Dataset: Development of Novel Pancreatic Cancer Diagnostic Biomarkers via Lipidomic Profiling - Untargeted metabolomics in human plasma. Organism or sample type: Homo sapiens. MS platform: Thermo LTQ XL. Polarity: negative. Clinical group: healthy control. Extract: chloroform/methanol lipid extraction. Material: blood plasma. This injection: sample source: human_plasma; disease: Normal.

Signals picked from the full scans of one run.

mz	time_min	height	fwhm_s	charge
233.2	8.32	1.3e4	41	-
103.0	8.34	3.0e4	39	-
129.0	8.34	2.9e4	47	-
111.0	8.34	2.2e4	53	-
91.0	8.34	1.9e4	45	-
145.7	8.34	1.1e4	13	-
831.6	8.36	7.9e4	17	1
830.6	8.45	1.7e5	18	-
742.5	8.45	1.4e4	8	-
774.5	8.53	2.0e4	9	-
249.0	8.63	3.9e4	8	-
157.0	8.63	1.4e4	8	-
115.1	8.63	1.2e4	44	-
219.0	8.63	1.2e4	5	-
233.2	8.67	1.0e4	4	-
750.5	8.72	8.8e4	8	1
344.0	8.72	2.0e4	110	-
233.2	8.75	1.2e4	7	-
856.6	8.82	5.8e4	11	1
250.1	8.86	6.3e4	114	-
201.1	8.87	1.7e4	37	-
790.6	8.87	1.4e4	8	-
138.0	8.94	1.8e4	50	-
229.2	8.95	1.2e4	29	-
181.0	8.97	6.6e4	29	-
249.0	8.97	4.9e4	16	-
726.5	8.97	4.3e4	9	1
175.0	8.97	1.7e4	15	-
131.1	8.97	1.3e4	29	-
157.0	8.98	1.6e4	27	-
130.0	8.98	1.4e4	8	-
316.9	9.01	1.7e4	10	-
840.6	9.08	1.8e4	7	-
233.2	9.17	1.0e4	9	-
803.6	9.18	8.3e4	11	1
201.1	9.24	1.0e4	13	-
806.6	9.29	1.3e4	6	-
219.0	9.29	1.2e4	22	-
832.6	9.38	4.9e4	14	1
129.0	9.38	2.0e4	34	-
829.6	9.39	4.4e4	22	1
111.0	9.46	2.1e4	32	-
127.0	9.46	1.3e4	27	-
855.7	9.50	4.7e4	16	1
638.6	9.59	3.2e4	10	-
138.0	9.62	1.9e4	60	-
293.2	9.71	1.3e4	5	-
157.0	9.72	2.4e4	67	-
145.1	9.72	2.2e4	80	-
201.1	9.72	2.1e4	71	-
170.9	9.72	1.5e4	32	-
187.1	9.73	3.1e4	69	-
384.9	9.73	1.6e4	12	-
215.2	9.73	1.4e4	9	-
664.6	9.84	2.6e4	12	-
690.6	9.92	2.4e4	10	-
817.6	9.97	2.2e4	10	-
828.7	10.07	1.5e4	4	-
843.7	10.29	1.6e4	7	-
652.6	10.36	1.6e4	4	-
316.9	10.46	6.7e4	37	-
159.1	10.52	2.2e4	114	-
170.9	10.52	1.9e4	16	-
113.0	10.53	5.7e5	67	-
249.0	10.53	1.5e5	61	-
181.0	10.53	1.4e5	65	-
103.0	10.53	6.1e4	23	-
173.1	10.53	5.4e4	72	-
130.0	10.53	4.9e4	23	-
175.0	10.53	4.3e4	38	-
238.9	10.53	3.7e4	22	-
384.9	10.53	2.2e4	18	-
243.0	10.53	2.1e4	23	-
227.0	10.53	2.1e4	32	-
105.0	10.53	2.0e4	15	-
306.9	10.53	2.0e4	15	-
138.0	10.53	1.8e4	14	-
229.2	10.55	1.7e4	62	-
678.6	10.71	1.5e4	6	-
111.0	10.74	2.2e4	21	-
115.2	10.74	1.1e4	6	-
831.7	10.76	8.1e4	17	1
857.7	10.76	6.2e4	17	-
858.7	10.80	3.3e4	18	1
129.0	10.83	2.2e4	19	-
127.0	10.83	1.3e4	14	-
233.2	10.87	1.1e4	9	-
138.0	11.01	1.6e4	26	-
201.1	11.04	1.3e4	20	-
666.6	11.29	7.9e4	13	1
692.6	11.30	4.1e4	14	1
656.6	11.30	2.4e4	12	-
384.9	11.43	2.5e4	33	-
201.1	11.52	1.6e4	6	-
682.6	11.67	2.1e4	8	-
692.6	11.69	4.3e4	13	1
138.0	11.75	1.6e4	7	-
845.7	11.82	2.5e4	15	-
138.0	11.90	1.5e4	5	-
187.1	12.07	2.2e4	54	-
